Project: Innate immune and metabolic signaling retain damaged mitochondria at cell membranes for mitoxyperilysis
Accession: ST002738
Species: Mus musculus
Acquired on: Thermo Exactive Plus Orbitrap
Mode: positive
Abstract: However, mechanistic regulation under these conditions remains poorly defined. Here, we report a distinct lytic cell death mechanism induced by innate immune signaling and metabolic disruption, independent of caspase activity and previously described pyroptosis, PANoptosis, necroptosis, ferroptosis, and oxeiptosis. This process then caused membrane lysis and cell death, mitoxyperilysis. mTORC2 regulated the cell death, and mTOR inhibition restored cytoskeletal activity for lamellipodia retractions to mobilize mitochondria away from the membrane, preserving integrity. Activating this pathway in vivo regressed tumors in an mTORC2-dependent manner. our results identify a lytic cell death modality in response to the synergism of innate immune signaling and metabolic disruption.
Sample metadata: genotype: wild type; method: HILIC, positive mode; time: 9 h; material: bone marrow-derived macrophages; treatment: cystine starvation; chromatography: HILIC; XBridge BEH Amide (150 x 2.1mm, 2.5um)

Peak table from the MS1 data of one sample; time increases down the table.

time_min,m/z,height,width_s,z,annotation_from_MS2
0.12,123.0789,6.5e7,12,-,
0.12,82.0524,4.6e7,12,1,
0.12,85.0395,1.7e7,9,1,
0.12,100.0629,4.2e6,12,-,
0.20,74.0963,2.7e8,141,1,
0.24,70.0651,5.7e6,104,1,
0.47,167.0925,6.2e6,14,1,
0.47,149.0820,4.2e6,14,-,
1.01,210.1961,6.3e6,213,1,C12H24N3+
1.01,165.1384,3.6e6,25,-,
1.36,123.0789,9.6e7,65,1,
1.36,82.0524,7.0e7,65,1,
1.36,60.0446,6.6e6,39,-,
1.36,140.0817,3.9e6,65,-,
1.47,167.0925,8.2e6,16,1,
1.47,149.0820,6.7e6,18,-,
1.47,67.0291,5.5e6,18,-,
1.47,176.1054,4.0e6,12,1,
1.74,124.0867,1.7e8,56,1,
1.74,81.0446,2.6e7,58,1,
1.74,85.0395,2.0e7,35,1,
1.74,271.2623,1.8e7,79,1,C17H35O2+
1.74,98.0711,8.3e6,56,1,C4H8N3+
1.74,84.0555,7.7e6,9,1,
1.74,163.0976,7.0e6,67,-,C8H11N4+
1.74,99.0551,6.3e6,76,-,
1.74,179.0925,5.0e6,23,1,C8H11N4O+
1.74,297.2778,4.8e6,79,1,
1.74,176.1054,4.8e6,14,1,
1.74,100.0630,4.3e6,16,-,
1.74,135.0789,3.3e6,12,1,
2.01,165.1384,3.4e6,9,-,
2.28,165.1384,4.1e6,16,-,C10H17N2+
2.86,165.1385,4.6e6,25,-,C10H17N2+
3.17,309.1111,1.9e8,14,1,C19H17O4+
3.17,354.1689,1.3e7,14,1,C21H24NO4+
3.17,163.0388,1.1e7,14,1,
3.17,382.2001,1.0e7,14,1,
3.17,165.1384,4.0e6,23,-,C10H17N2+
3.17,251.0696,3.7e6,14,1,
3.24,85.0395,2.6e7,18,1,
3.24,100.0630,5.1e6,18,1,
3.24,72.0682,3.8e6,18,-,
3.32,167.0925,7.7e6,34,1,
3.36,123.0790,1.4e8,23,1,
3.36,82.0524,1.0e8,23,1,
3.36,81.0447,3.8e7,23,1,
3.36,83.0602,9.3e6,62,1,C4H7N2+
3.36,98.0712,9.1e6,23,1,C4H8N3+
3.36,99.0552,8.4e6,23,-,
3.36,149.0820,6.6e6,23,1,
3.36,60.0446,6.0e6,58,-,
3.36,67.0291,5.1e6,23,1,
3.36,139.0739,4.0e6,23,-,
3.51,610.1818,6.5e7,16,1,
3.51,684.1999,8.7e6,9,1,
3.51,638.2133,3.9e6,14,1,
3.55,663.4516,1.6e7,11,1,
3.55,536.1647,9.1e6,11,1,
3.55,708.5086,9.1e6,11,1,
3.55,680.4771,3.7e6,11,1,
3.59,736.5402,8.0e6,14,1,
3.74,334.1769,1.2e7,9,-,
3.74,113.0596,8.8e6,14,-,
3.74,318.1901,7.2e6,7,-,C15H28NO6+
3.78,357.2134,5.8e6,14,2,
3.78,338.2162,5.6e6,7,-,
3.82,430.2423,1.1e8,9,1,C21H36NO8+
3.82,312.3251,6.9e6,9,1,
3.82,324.2006,4.4e6,9,-,
3.86,308.2057,9.5e6,9,-,C14H30NO6+
3.86,323.1267,5.8e6,9,1,Pyranocoumarin; C20H18O4 [M+H]+
3.86,165.1384,3.9e6,48,-,C10H17N2+
3.86,159.0650,3.8e6,7,-,
3.86,336.2369,3.5e6,7,-,
3.90,294.1901,6.9e6,9,-,C13H28NO6+
3.90,326.3406,6.6e6,9,1,C21H44NO+
3.90,250.1641,3.5e6,9,-,
3.94,298.3094,7.8e6,9,-,C19H40NO+
4.01,203.1387,2.0e7,9,-,C9H19N2O3+
4.01,251.1271,4.7e6,9,-,
4.01,133.0646,3.9e6,9,-,C9H9O+
4.01,158.1537,3.4e6,9,-,C9H20NO+
4.05,247.1533,6.5e6,9,1,
4.05,113.0596,4.7e6,9,-,
4.05,368.2630,4.3e6,9,-,C17H38NO7+
4.05,84.0555,4.2e6,32,-,
4.05,292.2110,3.4e6,12,-,
4.09,293.1950,4.6e7,9,1,C14H29O6+
4.09,338.2526,1.4e7,9,1,C16H36NO6+
4.09,393.2849,1.4e7,7,-,
4.09,310.2214,1.3e7,9,1,C14H32NO6+
4.09,449.3476,8.9e6,7,-,
4.09,421.3162,7.8e6,7,-,
4.09,376.2583,7.5e6,7,-,C21H34N3O3+
4.13,101.0596,1.8e7,11,1,
4.13,235.1535,1.8e7,9,-,C11H23O5+
4.13,280.2110,9.3e6,9,-,
4.17,221.1379,8.8e6,16,1,
4.17,149.0820,5.4e6,16,-,
